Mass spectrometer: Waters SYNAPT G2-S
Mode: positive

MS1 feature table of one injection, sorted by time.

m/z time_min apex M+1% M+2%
96.965 3.68 2.1e2 - -
145.030 3.68 1.8e2 - -
135.074 3.68 1.6e2 - -
184.881 3.68 1.4e2 - -
98.979 3.68 1.4e2 - -
136.928 3.69 5.8e2 - -
156.037 3.69 4.4e2 - -
154.977 3.69 4.1e2 - -
161.091 3.69 4.0e2 - -
189.937 3.69 2.3e2 - -
172.971 3.69 1.9e2 - -
152.973 3.69 1.8e2 - -
173.076 3.71 3.7e2 - -
138.959 3.71 3.5e2 - -
413.274 3.71 2.9e2 - -
140.063 3.71 2.2e2 - -
114.978 3.71 1.9e2 - -
241.881 3.71 1.7e2 - -
127.973 3.73 4.8e2 - -
144.986 3.73 1.9e2 - -
105.026 3.74 1.5e2 - -
197.126 3.74 1.4e2 - -
157.079 3.80 1.8e2 - -
150.909 3.80 1.5e2 - -
114.974 3.80 1.3e2 - -
140.996 3.81 2.5e2 - -
86.011 3.82 2.0e2 - -
137.958 3.83 4.8e2 - -
138.966 3.83 3.6e2 - -
170.090 3.83 3.4e2 - -
140.962 3.83 1.9e2 - -
145.948 3.83 1.9e2 - -
111.962 3.85 2.9e2 - -
118.079 3.85 2.6e2 - -
213.886 3.85 1.4e2 - -
274.879 3.85 1.1e2 - -
101.958 3.86 2.4e2 - -
156.957 3.86 2.2e2 - -
191.914 3.86 2.0e2 - -
91.047 3.86 1.9e2 - -
74.090 3.86 1.2e2 - -
280.873 3.88 3.2e2 - -
195.119 3.88 1.9e2 - -
96.931 3.88 1.3e2 - -
413.273 3.89 2.7e2 - -
98.977 3.89 2.4e2 - -
160.959 3.89 2.4e2 - -
172.128 3.89 2.0e2 - -
199.178 3.91 2.9e2 - -
207.982 3.92 1.8e2 - -
100.926 3.94 3.4e2 - -
78.977 3.94 2.2e2 - -
183.090 3.94 1.5e2 - -
114.978 3.94 1.4e2 - -
174.145 3.94 1.4e2 - -
235.170 3.94 1.1e2 - -
177.123 3.96 4.0e2 - -
140.958 3.96 2.5e2 - -
175.965 3.96 2.3e2 - -
103.949 3.96 1.7e2 - -
205.118 3.96 8.9e1 - -
142.956 3.97 3.5e2 - -
127.975 3.97 3.2e2 - -
154.977 3.97 2.8e2 - -
152.975 3.97 2.0e2 - -
112.960 3.97 1.7e2 - -
162.932 3.97 1.4e2 - -
229.138 4.01 3.8e2 - -
241.882 4.01 1.5e2 - -
429.248 4.01 8.6e1 - -
118.080 4.03 3.6e2 - -
166.956 4.03 3.2e2 - -
131.077 4.03 2.8e2 - -
127.950 4.03 2.7e2 - -
172.130 4.03 2.5e2 - -
156.957 4.03 1.8e2 - -
182.958 4.04 5.2e2 - -
140.996 4.04 2.9e2 - -
159.111 4.04 2.2e2 - -
240.885 4.04 2.2e2 - -
190.931 4.04 1.8e2 - -
125.980 4.06 5.0e2 - -
98.965 4.06 3.2e2 - -
111.963 4.06 2.6e2 - -
112.965 4.06 2.5e2 - -
179.102 4.06 1.7e2 - -
89.064 4.06 1.6e2 - -
158.092 4.06 1.2e2 - -
191.139 4.07 4.5e2 - -
161.092 4.07 4.0e2 - -
166.953 4.07 2.0e2 - -
134.937 4.08 4.5e2 - -
90.970 4.08 1.4e2 - -
177.944 4.09 6.3e2 - -
191.938 4.09 4.6e2 - -
139.957 4.09 4.1e2 - -
195.908 4.09 3.3e2 - -
127.973 4.09 2.5e2 - -
110.002 4.09 2.3e2 - -
187.124 4.09 2.2e2 - -
